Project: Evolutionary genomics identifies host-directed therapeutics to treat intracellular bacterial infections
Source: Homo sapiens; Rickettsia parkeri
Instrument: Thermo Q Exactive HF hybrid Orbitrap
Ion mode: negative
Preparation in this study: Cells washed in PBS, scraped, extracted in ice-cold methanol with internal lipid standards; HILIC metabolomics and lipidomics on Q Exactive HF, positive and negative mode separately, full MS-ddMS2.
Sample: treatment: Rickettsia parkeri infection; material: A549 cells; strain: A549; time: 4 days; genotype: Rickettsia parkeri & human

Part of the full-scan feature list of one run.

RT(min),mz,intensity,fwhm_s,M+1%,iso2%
1.22,312.0290,1.0e5,2,-,-
1.23,225.0170,9.5e5,2,-,-
1.23,441.2530,6.2e5,2,26,-
1.23,129.0557,4.6e5,4,-,-
1.23,257.1760,4.4e5,2,-,-
1.23,343.2126,3.0e5,2,-,-
1.23,257.1396,3.0e5,3,-,-
1.23,94.9950,2.5e5,16,-,-
1.23,377.9462,2.4e5,2,-,-
1.23,310.0321,2.1e5,2,-,-
1.23,334.9020,1.4e5,2,-,-
1.23,379.9433,1.4e5,2,-,-
1.23,398.0040,1.3e5,2,-,-
1.23,214.9882,1.3e5,1,-,-
1.23,353.2156,1.0e5,6,-,-
1.23,63.0188,9.5e4,2,-,-
1.23,513.3104,9.4e4,2,-,-
1.23,197.8600,9.4e4,8,-,-
1.23,127.0764,4.4e5,3,-,-
1.23,270.2076,3.4e5,3,23,-
1.23,146.9874,2.8e5,3,-,-
1.23,226.9949,2.6e5,6,-,-
1.23,253.1446,1.8e5,3,-,-
1.23,256.8220,1.5e5,10,-,-
1.23,299.8661,1.5e5,7,-,-
1.23,112.0403,1.1e5,2,-,-
1.23,279.1271,1.1e5,2,-,-
1.23,181.0177,9.4e4,3,-,-
1.24,185.0505,5.7e5,2,-,-
1.24,187.1339,5.0e5,4,-,-
1.24,132.8678,4.7e5,9,-,-
1.24,291.0075,2.2e5,16,-,-
1.24,148.9646,1.7e5,3,-,-
1.24,308.9981,1.5e5,15,-,-
1.24,231.1238,1.3e5,3,-,-
1.24,85.0295,1.2e5,2,-,-
1.24,201.0768,1.1e5,3,-,-
1.24,261.8132,1.1e5,8,-,-
1.24,193.0506,1.1e5,2,-,-
1.24,355.0201,1.1e5,15,-,-
1.24,263.8895,9.8e4,8,-,-
1.24,165.0556,9.7e4,2,-,-
1.24,329.1970,9.4e4,2,-,-
1.25,207.8367,7.1e5,8,-,-
1.25,187.8610,6.1e5,8,-,-
1.25,189.8580,3.7e5,9,-,-
1.25,209.8338,2.7e5,7,-,-
1.25,407.1876,2.4e5,2,25,-
1.25,217.8655,2.3e5,7,-,-
1.25,90.9882,2.2e5,7,-,-
1.25,219.8454,1.8e5,7,-,-
1.25,163.8974,1.5e5,7,-,-
1.25,397.1586,1.3e5,3,-,-
1.25,84.8005,1.1e5,3,-,-
1.25,215.8685,4.4e5,7,-,-
1.25,187.0975,4.0e5,3,-,-
1.25,158.8467,2.8e5,11,-,-
1.25,265.8509,1.8e5,7,-,-
1.25,179.8404,1.7e5,11,-,-
1.25,267.8480,1.3e5,7,-,-
1.25,261.8924,1.2e5,6,-,-
1.25,485.1306,1.2e5,3,-,-
1.25,221.8424,1.2e5,8,-,-
1.25,225.8974,9.9e4,8,-,-
1.26,159.1026,1.0e6,3,8,-
1.26,385.2533,4.7e5,2,-,-
1.26,393.1718,4.7e5,3,21,-
1.26,169.0506,3.8e5,2,-,-
1.26,173.9261,3.2e5,8,-,-
1.26,183.0662,2.9e5,4,-,-
1.26,125.0607,2.9e5,2,-,-
1.26,471.1145,2.6e5,3,-,-
1.26,485.2791,2.5e5,2,-,-
1.26,241.0106,2.3e5,15,-,-
1.26,273.9673,2.1e5,2,-,-
1.26,276.9917,2.0e5,7,-,-
1.26,383.1432,1.7e5,2,-,-
1.26,188.9979,1.6e5,3,-,-
1.26,512.1180,1.4e5,3,-,-
1.26,341.0043,1.3e5,15,-,-
1.26,373.0104,1.2e5,15,-,-
1.26,305.0230,9.4e4,14,-,-
1.26,336.8589,9.3e4,8,-,-
1.27,315.1814,4.7e5,2,-,-
1.27,224.8035,4.2e5,3,-,-
1.27,92.9957,3.7e5,2,-,-
1.27,81.2965,2.6e5,3,-,-
1.27,115.0148,2.1e5,2,-,-
1.27,273.0169,1.9e5,7,-,-
1.27,81.2980,1.8e5,3,-,-
1.27,119.0541,9.9e4,4,-,-
1.28,284.2231,9.6e5,2,-,-
1.28,318.7373,7.9e5,2,-,-
1.28,229.1444,7.0e5,3,-,-
1.28,291.7407,4.0e5,2,-,-
1.28,347.7578,3.0e5,2,-,-
1.28,349.7547,2.7e5,2,-,-
1.28,279.7966,2.1e5,2,-,-
1.28,256.7717,2.0e5,2,-,-
1.28,651.3767,1.9e5,3,-,-
1.28,481.2999,1.0e5,3,-,-
1.28,227.1289,4.9e5,2,-,-
1.28,183.1389,2.4e5,2,-,-
1.28,349.2055,1.8e5,2,-,-
1.28,165.1283,1.7e5,2,-,-
1.29,417.2106,6.6e5,2,27,-
1.29,137.0243,5.0e5,2,-,-
1.29,379.1560,4.4e5,3,-,-
1.29,183.0122,3.6e5,5,-,-
1.29,339.8370,3.4e5,2,-,-
1.29,623.3452,2.8e5,4,-,-
1.29,209.0042,2.5e5,12,-,-
1.29,457.0992,2.1e5,2,-,-
1.29,151.0400,2.1e5,1,-,-
1.29,341.8336,2.1e5,2,-,-
1.29,359.8942,1.9e5,2,-,-
1.29,498.1022,1.4e5,2,-,-
1.29,526.1383,1.4e5,2,-,-
1.29,269.1394,1.3e5,2,-,-
1.29,201.1133,1.2e5,2,-,-
1.29,244.9855,1.1e5,8,-,-
1.29,163.0399,1.0e5,2,-,-
1.30,353.2335,7.5e5,2,20,-
1.30,115.0400,4.1e5,10,-,-
1.30,637.3608,2.9e5,2,35,-
1.30,337.1846,9.8e4,2,-,-
1.30,277.8211,3.8e5,4,-,-
1.31,275.8241,1.1e6,4,-,-
1.31,145.0869,8.9e5,2,-,-
1.31,112.6475,8.7e5,2,-,-
1.32,180.9729,1.1e6,3,-,-
1.32,158.9909,9.8e5,3,-,-
1.32,154.9736,9.0e5,3,-,-
1.32,429.8592,8.7e5,2,-,-
1.32,318.8713,8.4e5,3,-,-
1.32,258.9157,7.4e5,3,-,-
1.32,367.9064,6.8e5,3,-,-
1.32,152.9780,6.5e5,2,-,-
1.32,283.1101,5.7e5,2,-,-
1.32,439.8877,4.9e5,2,-,-
1.32,326.9031,4.9e5,3,-,-
1.32,228.0698,3.7e5,3,-,-
1.32,62.2406,3.5e5,2,-,-
1.32,248.0400,3.4e5,3,-,-
1.32,392.8953,1.0e6,2,43,-
1.32,507.8757,9.4e5,2,-,-
1.32,425.1611,9.1e5,2,-,-
1.32,212.9107,8.4e5,2,-,-
1.32,411.8934,6.6e5,1,-,-
1.32,264.9344,6.0e5,2,-,-
1.33,353.8404,9.4e5,3,-,-
1.33,447.1436,8.6e5,2,-,-
1.33,433.1279,5.7e5,2,-,-
1.33,609.3294,5.2e5,2,-,-
1.33,77.7940,3.2e5,4,-,-
1.33,233.1546,2.9e5,340,-,-
1.33,335.8352,2.5e5,4,-,-
1.34,240.8553,6.7e5,4,-,-
1.34,333.8384,4.2e5,4,-,-
1.34,238.8582,1.1e6,4,-,-
1.34,176.9980,3.7e5,2,-,-
1.34,82.9720,3.1e5,21,-,-
1.35,193.0868,2.3e5,2,-,-
1.35,207.8368,2.2e5,2,-,-
1.35,91.0058,1.9e5,1,-,-
1.36,131.0713,1.0e6,3,7,-
1.36,113.0606,6.0e5,4,-,-
1.36,187.8609,4.6e5,3,-,-
1.36,251.0961,3.8e5,2,-,-
1.36,372.0711,3.4e5,2,-,-
1.36,259.8162,2.8e5,3,-,-
1.36,189.8581,2.7e5,2,-,-
1.36,319.1949,2.6e5,1,-,-
1.36,130.9925,2.5e5,3,-,-
1.36,79.9574,2.2e5,2,-,-
1.36,205.8396,2.2e5,2,-,-
1.36,158.8466,1.5e5,2,-,-
1.36,173.9261,1.3e5,2,-,-
1.36,99.9258,9.6e4,4,-,-
1.36,349.8673,9.4e4,2,-,-
1.37,152.9862,7.8e5,2,-,-
1.37,228.1605,6.9e5,2,-,-
1.37,309.1531,4.3e5,3,20,-
1.37,321.1741,2.8e5,2,-,-
1.37,99.0452,2.3e5,2,-,-
1.37,317.8923,2.0e5,2,-,-
1.37,221.9029,1.8e5,3,-,-
1.37,227.0924,1.1e5,4,-,-
1.37,127.0400,1.1e5,3,-,-
1.37,295.1374,3.2e5,3,-,-
1.37,193.8155,3.0e5,3,-,-
1.37,185.1183,2.2e5,2,-,-
1.37,273.1347,1.9e5,2,-,-
1.37,354.2368,1.0e5,3,-,-
1.37,271.1916,9.3e4,2,-,-
1.38,465.2107,1.0e6,2,24,-
1.38,387.1944,6.5e5,2,-,-
1.38,215.0925,5.3e5,2,-,-
1.38,198.0065,2.8e5,2,-,-
1.38,209.0796,2.4e5,2,-,-
1.38,179.0349,2.2e5,2,-,-
1.38,257.1395,2.0e5,2,-,-
1.38,191.0136,2.0e5,2,-,-
1.38,209.0041,1.7e5,3,-,-
1.38,125.0971,1.7e5,2,-,-
1.38,269.1395,1.3e5,3,-,-
1.38,415.2636,1.3e5,2,-,-
1.38,189.0769,1.2e5,2,-,-
1.38,165.0193,1.2e5,2,-,-
1.39,181.9917,1.1e6,2,-,-
1.39,185.0819,6.1e5,2,11,-
1.39,321.0915,5.9e5,2,-,-
1.39,85.0295,5.8e5,1,-,-
1.39,214.1449,5.8e5,2,-,-
1.39,199.0975,4.1e5,2,-,-
1.39,125.0243,4.0e5,2,-,-
1.39,138.0560,3.4e5,1,-,-
1.39,115.0764,3.4e5,2,-,-
1.39,243.1237,3.3e5,2,-,-
1.39,128.9968,3.0e5,2,-,-
1.39,130.0226,2.8e5,2,-,-
1.39,201.0768,2.8e5,2,-,-
1.39,229.1081,2.7e5,2,-,-
1.39,169.0667,2.4e5,2,-,-
1.39,164.0353,2.3e5,2,-,-
1.39,202.9290,2.1e5,1,-,-
1.39,183.0332,1.9e5,2,-,-
1.39,491.1930,1.8e5,2,-,-
1.39,241.1082,1.8e5,2,-,-
1.39,139.0069,1.8e5,1,-,-
1.39,329.2339,1.7e5,2,-,-
1.39,231.1602,1.6e5,2,-,-
1.39,200.1291,1.5e5,2,-,-
1.39,255.0876,1.5e5,2,-,-
1.39,96.9601,1.4e5,4,-,-
1.39,301.2023,1.4e5,2,-,-
1.39,217.1445,1.3e5,2,-,-
1.39,257.1030,1.3e5,3,-,-
1.39,341.1789,1.3e5,2,-,-
1.39,259.1189,1.3e5,2,-,-
1.39,111.0816,1.1e5,2,-,-
1.39,217.1082,9.9e4,2,-,-
1.39,271.1187,9.6e4,3,-,-
1.39,273.0981,9.3e4,3,-,-
1.39,144.9918,1.1e6,2,-,-
1.39,189.1134,8.6e5,2,8,-
1.39,159.0662,7.9e5,2,7,-
1.39,127.0012,6.5e5,2,-,-
1.39,388.2529,5.9e5,2,18,-
1.39,390.2687,5.1e5,2,-,-
1.39,124.9913,4.4e5,1,-,-
1.39,353.2338,4.3e5,3,-,-
1.39,159.0074,3.8e5,2,-,-
1.39,241.1445,3.8e5,2,-,-
1.39,328.2318,3.5e5,2,-,-
1.39,227.1289,3.4e5,2,-,-
1.39,185.0277,3.3e5,2,-,-
1.39,362.2373,2.8e5,2,-,-
1.39,112.9991,2.8e5,3,-,-
1.39,261.1344,2.7e5,2,-,-
1.39,249.1530,2.5e5,2,-,-
1.39,197.0490,2.3e5,2,-,-
1.39,229.1444,2.3e5,2,-,-
1.39,819.5195,2.3e5,2,-,-
1.39,321.2201,2.1e5,2,-,-
1.39,225.0077,2.0e5,2,-,-
1.39,203.1289,1.9e5,2,-,-
1.39,71.0139,1.7e5,2,-,-
1.39,142.9960,1.7e5,2,-,-
1.39,208.1013,1.7e5,2,-,-
1.39,213.1132,1.6e5,3,-,-
1.39,245.1396,1.6e5,2,-,-
1.39,155.0713,1.5e5,2,-,-
1.39,745.5040,1.4e5,2,60,-
1.39,355.2495,1.2e5,2,-,-
1.39,197.0820,1.1e5,3,-,-
1.39,332.1461,1.1e5,2,-,-
1.39,371.2444,1.0e5,2,-,-
1.40,369.2283,7.2e5,2,24,-
1.40,95.0251,4.9e5,2,-,-
1.40,371.0597,4.3e5,2,-,-
1.40,172.0979,4.3e5,2,-,-
1.40,258.1532,4.1e5,2,-,-
1.40,333.1126,3.8e5,2,-,-
1.40,502.2524,3.3e5,2,-,-
1.40,332.1740,3.2e5,2,-,-
1.40,145.0505,3.0e5,2,-,-
1.40,141.0168,2.4e5,2,-,-
1.40,269.1313,2.3e5,2,-,-
1.40,376.1726,2.2e5,2,-,-
1.40,325.1662,1.8e5,2,-,-
1.40,63.9618,1.6e5,2,-,-
1.40,247.1188,1.6e5,2,-,-
1.40,259.1557,1.5e5,2,-,-
1.40,201.0881,1.4e5,2,-,-
1.40,747.5190,1.3e5,2,-,-
1.40,286.1847,1.3e5,2,-,-
1.40,300.2003,1.2e5,2,-,-
1.40,363.8760,1.2e5,25,-,-
1.40,447.1057,1.0e5,2,-,-
1.40,334.2060,9.2e4,2,-,-
1.41,318.0469,4.1e5,3,15,-
1.41,244.1376,3.1e5,2,-,-
1.41,190.1073,1.2e5,2,-,-
1.41,444.1601,1.0e5,2,-,-
1.41,382.0089,9.8e4,2,-,-
1.41,116.0538,2.9e5,2,-,-
1.41,63.9624,2.7e5,1,-,-
1.41,277.1041,1.3e5,2,-,-
1.41,277.1227,1.3e5,2,-,-
1.41,800.5457,1.2e5,3,-,-
1.41,304.0659,1.2e5,3,-,-
1.41,345.0915,1.0e5,2,-,-
1.41,446.1217,1.0e5,1,-,-
1.43,776.5455,9.4e5,4,43,16
1.43,804.5764,5.6e5,5,44,12
1.43,774.5299,3.5e5,3,46,-
1.43,830.5929,2.1e5,5,48,25
1.43,762.5659,1.3e5,4,49,-
1.43,87.9253,1.2e5,27,-,-
1.44,89.0245,1.2e6,8,-,-
1.44,802.5612,5.8e5,4,51,-
1.44,188.9331,3.3e5,23,-,-
1.44,147.0642,2.9e5,2,-,-
1.44,135.9450,2.7e5,10,-,-
1.44,748.5138,1.8e5,3,45,-
1.44,336.8588,1.7e5,16,-,-
1.44,750.5288,1.2e5,3,34,-
1.44,828.5770,1.1e5,4,58,-
1.44,137.9405,1.1e5,8,-,-
1.44,207.9186,1.1e5,8,-,-
1.46,98.0248,3.1e5,4,-,-
1.46,94.9950,8.3e5,4,-,-
1.46,102.9487,3.8e5,25,-,-
1.46,113.0072,2.3e5,5,-,-
1.46,91.0193,2.1e5,5,-,-
1.46,192.9286,2.1e5,24,-,-
1.46,140.9860,2.0e5,28,-,-
1.46,241.0105,1.8e5,30,-,-
1.46,323.0136,1.4e5,29,-,-
1.46,189.9316,1.2e5,14,-,-
1.47,82.9542,7.3e5,2,-,-
1.47,143.0713,3.7e5,11,-,-
1.48,136.8630,5.3e5,4,-,-
1.48,112.9640,2.0e5,4,-,-
1.48,170.8708,3.9e5,19,-,-
1.48,84.9512,2.9e5,2,-,-
1.48,136.9097,2.4e5,22,-,-
1.48,112.9626,1.8e5,5,-,-
1.48,138.8601,9.2e4,4,-,-
1.49,187.9418,8.3e5,16,-,-
1.49,180.8996,5.2e5,23,-,-
1.49,362.8755,5.1e5,47,-,-
1.49,172.8678,2.5e5,16,-,-
1.49,126.8809,2.2e5,16,-,-
1.49,90.9872,2.0e5,5,-,-
1.49,233.9300,1.6e5,20,-,-
1.49,128.8780,1.5e5,13,-,-
1.49,273.0168,1.3e5,28,-,-
1.49,186.9338,1.0e5,16,-,-
1.49,349.8672,1.0e5,15,-,-
1.50,182.8965,1.8e5,23,-,-
1.50,390.8705,1.8e5,22,-,-
1.50,339.8383,1.3e5,17,-,-
1.50,112.9817,9.5e4,3,-,-
1.50,298.8072,1.5e5,70,-,-
1.50,144.9432,1.3e5,16,-,-
1.51,258.9159,2.0e5,20,-,-
1.51,216.9804,1.4e5,5,-,-
1.51,240.9109,1.4e5,21,-,-
1.52,185.0429,1.5e5,6,-,-
1.53,90.9882,1.9e5,5,-,-
1.54,241.9206,1.2e5,5,-,-
1.55,90.9875,2.1e5,3,-,-
1.56,97.0659,8.8e5,5,6,-
1.56,116.9285,8.4e5,2,-,-
1.56,101.0244,3.8e5,8,-,-
1.57,299.9191,3.6e5,18,13,-
1.57,215.8685,3.3e5,11,-,-
1.57,173.9261,2.8e5,22,-,-
1.57,83.0364,1.8e5,4,-,-
1.57,113.0083,1.4e5,22,-,-
1.57,297.8691,1.3e5,20,-,-
1.57,283.9312,1.0e5,4,-,-
1.57,183.0662,9.4e4,25,-,-
1.57,285.9283,9.4e4,4,-,-
1.58,169.8339,1.1e5,17,-,-
1.58,117.9286,1.1e5,15,-,-
1.58,205.8397,6.5e5,17,-,-
1.58,143.0349,2.3e5,4,-,-
1.58,265.8509,1.9e5,14,-,-
1.58,163.8973,1.5e5,29,-,-
1.58,99.0452,1.4e5,3,-,-
1.58,261.8924,1.2e5,17,-,-
1.58,225.8974,9.7e4,20,-,-
1.59,223.9000,1.2e5,20,-,-
1.60,116.9285,7.8e5,6,-,-
1.60,167.8367,9.8e4,16,-,-
1.60,166.8331,9.5e4,20,-,-
1.60,92.9279,1.1e5,16,-,-
